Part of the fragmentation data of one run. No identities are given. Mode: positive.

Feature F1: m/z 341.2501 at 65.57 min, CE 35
mz          height [%]
240.2309    47
325.2536    100

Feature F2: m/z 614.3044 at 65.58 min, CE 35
mz          height [%]
197.0132    15
206.8709    24
273.9829    14
343.6998    23
357.8907    54
370.6925    18
374.2051    23
397.4668    34
445.4984    23
453.8526    16
456.0817    15
465.7532    19
508.4951    14
510.9254    34
533.5438    49
535.0113    15
544.6559    19
555.6495    22
561.1861    14
567.4175    21
572.9507    69
577.1146    35
586.1678    24
587.0361    18
591.1020    40
591.7908    19
595.4836    65
596.3903    100

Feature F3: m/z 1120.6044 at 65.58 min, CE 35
mz          height [%]
593.9988    53
778.2107    27
851.3394    16
877.7601    35
890.0389    25
949.8080    59
958.1685    28
990.0875    93
1012.5247   58
1014.3256   22
1028.3195   83
1063.6989   41
1103.2921   29
1104.3695   100

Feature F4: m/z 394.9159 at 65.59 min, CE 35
mz          height [%]
359.2964    4
376.3954    33
377.3939    100

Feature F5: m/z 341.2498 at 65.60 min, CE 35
mz          height [%]
240.2232    63
325.3071    100

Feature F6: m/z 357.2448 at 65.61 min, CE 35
mz          height [%]
315.8941    4
321.2442    6
339.2955    100

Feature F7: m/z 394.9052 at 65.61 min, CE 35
mz          height [%]
335.4107    5
337.0150    7
353.3204    4
359.2085    8
377.3429    100

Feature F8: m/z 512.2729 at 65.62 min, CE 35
mz          height [%]
240.0682    7
287.7192    15
301.1224    14
311.2820    21
353.0903    16
366.2752    8
369.1400    9
378.1098    7
385.1888    17
408.4845    8
433.8948    7
449.4075    11
454.7311    25
459.1294    16
466.5718    25
470.8640    10
471.9843    7
476.2690    29
477.3492    42
488.2496    44
491.3868    36
492.0248    32
493.5844    100
494.3264    57
495.1891    39
497.2985    18
503.2059    34
504.1131    12

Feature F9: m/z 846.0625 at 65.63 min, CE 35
mz          height [%]
445.1234    54
535.1566    36
574.9960    35
581.6906    25
607.3924    23
617.3470    19
650.5355    43
688.2067    26
711.5408    64
730.5465    42
732.3162    64
745.7807    50
750.9814    70
754.8170    54
757.2162    35
792.2062    39
793.3013    19
799.5223    40
801.6427    64
820.2746    50
828.1472    100

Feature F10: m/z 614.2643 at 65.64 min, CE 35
mz          height [%]
270.0714    7
303.0479    8
323.1456    6
324.2562    7
350.2242    6
353.3233    7
379.1158    8
406.3325    27
412.9013    7
438.9878    8
443.8111    15
455.4393    7
475.1465    7
501.5452    7
505.5617    32
533.4766    48
551.4528    9
564.4399    19
569.7752    7
573.0202    16
577.9359    17
578.5436    19
585.2446    7
594.0428    11
595.4914    100
596.3271    59
597.1797    21
604.8833    10

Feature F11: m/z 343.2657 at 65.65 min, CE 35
mz          height [%]
240.2436    66
325.3241    100

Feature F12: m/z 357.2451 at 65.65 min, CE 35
mz          height [%]
315.8861    6
321.1952    10
338.6878    21
339.3431    100

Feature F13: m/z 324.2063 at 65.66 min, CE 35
mz          height [%]
268.1328    69
269.1794    100
307.3199    15

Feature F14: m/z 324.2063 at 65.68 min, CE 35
mz          height [%]
268.1600    92
269.1557    100
307.2120    16

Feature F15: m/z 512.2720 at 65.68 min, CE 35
mz          height [%]
247.1057    11
294.0959    6
301.1895    11
302.3063    13
309.1120    10
326.1270    20
342.0837    6
353.4080    5
384.0406    8
391.1927    25
415.8447    6
423.3068    21
430.2353    7
439.6664    9
450.9656    20
453.0721    31
465.4282    19
468.3782    68
470.7468    53
476.3415    44
477.0873    34
484.2852    16
485.4283    5
488.4724    30
492.5012    20
493.6658    100
494.3811    58
495.3029    28

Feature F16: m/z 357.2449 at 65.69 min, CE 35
mz          height [%]
315.9150    7
321.2621    8
339.2958    100

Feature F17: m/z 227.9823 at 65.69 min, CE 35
mz          height [%]
186.9310    100
206.9547    11
210.0722    6

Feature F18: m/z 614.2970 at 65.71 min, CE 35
mz          height [%]
180.8349    12
249.3139    8
255.0908    8
267.2782    8
349.3426    7
376.9341    12
395.4310    7
409.0717    8
421.4320    8
423.2968    8
459.4553    8
465.0106    12
487.4084    9
489.1979    8
525.4247    7
533.4919    34
536.3163    10
542.6379    6
561.0247    7
567.5805    18
568.2423    18
571.0690    6
573.2559    25
579.5446    9
590.8223    9
594.2175    11
596.0536    100
612.5675    11

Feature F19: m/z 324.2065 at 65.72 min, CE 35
mz          height [%]
268.1689    80
269.1683    100
307.2254    18

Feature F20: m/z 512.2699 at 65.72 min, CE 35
mz          height [%]
191.0415    14
219.0986    22
240.1760    19
254.1279    6
257.1464    24
263.1901    19
265.0954    20
267.0528    10
286.9694    8
310.0178    31
390.9264    16
425.6622    26
426.3528    17
441.7723    12
452.2263    7
453.3274    11
465.7277    37
468.9061    10
470.7773    7
473.7516    8
476.1078    47
477.3013    82
481.1408    45
483.0935    58
491.2783    31
494.2337    100
495.3051    92
497.2117    41

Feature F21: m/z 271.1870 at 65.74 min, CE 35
mz          height [%]
211.2660    7
230.0167    7
235.1341    7
243.0105    5
253.2032    100

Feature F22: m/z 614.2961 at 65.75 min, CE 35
mz          height [%]
308.2828    20
319.3046    13
339.2012    13
353.1557    20
367.3449    12
385.1309    52
394.2449    13
404.1353    12
413.3041    19
414.6624    45
422.9847    22
461.9771    12
509.8319    38
515.4603    24
531.5022    27
533.5392    100
534.4930    42
551.4613    22
554.2617    25
572.7940    28
577.7859    79
578.8262    45
585.6090    28
587.1146    12
595.3216    70
596.1396    80
597.4459    44
606.3336    12

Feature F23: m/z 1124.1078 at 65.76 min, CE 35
mz          height [%]
506.5203    13
656.3304    19
768.3126    23
892.4365    27
990.2446    27
991.5662    42
992.3831    70
1006.4923   36
1052.7927   20
1059.5906   22
1075.4586   5
1083.3835   7
1103.7136   33
1105.6931   20
1115.5471   66
1116.2081   100
1121.4424   9

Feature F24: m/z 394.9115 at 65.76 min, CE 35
mz          height [%]
353.6924    8
376.4490    28
377.3400    100

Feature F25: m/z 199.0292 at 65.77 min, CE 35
mz          height [%]
67.0415     10
69.0903     24
70.9733     7
72.1028     12
78.9994     14
81.0850     22
82.9538     49
84.0597     6
86.0622     10
93.0171     24
94.9667     29
96.0890     7
97.0406     61
98.0482     9
99.9808     23
107.0729    31
109.0792    7
110.0491    8
111.0898    27
113.9592    16
121.0224    28
125.0455    10
128.1276    13
139.1367    5
157.9430    100
163.1476    8
180.1696    10
181.1276    18

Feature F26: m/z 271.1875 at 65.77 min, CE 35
mz          height [%]
129.0765    5
142.9853    5
171.0846    7
183.0621    5
230.0362    6
247.9618    5
253.1529    100

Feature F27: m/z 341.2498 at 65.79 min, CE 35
mz          height [%]
247.3127    5
305.3197    5
323.2200    100

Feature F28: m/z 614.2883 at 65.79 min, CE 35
mz          height [%]
228.8392    11
287.9733    45
305.2018    27
387.2905    8
427.8807    20
472.2600    8
477.8843    12
483.4096    9
485.8874    8
487.9774    14
511.6995    21
518.0832    11
527.9031    8
533.4632    61
534.4683    48
554.3963    8
558.4056    8
567.6605    23
568.2820    8
572.0477    22
578.2912    49
579.1619    8
583.1348    19
584.0803    13
595.6954    100
596.4750    28
600.8986    11
608.2349    35

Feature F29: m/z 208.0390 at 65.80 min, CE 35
mz          height [%]
89.0697     10
134.1014    5
138.1756    7
151.1247    7
152.1561    13
166.9179    100
185.0367    23
190.1660    4

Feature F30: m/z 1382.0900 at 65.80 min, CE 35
mz          height [%]
1327.0621   100

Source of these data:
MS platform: LTQ-FT (Thermo Fisher Scientific)
Sample: a blank or control run
Study: LC-MS analysis of parsley
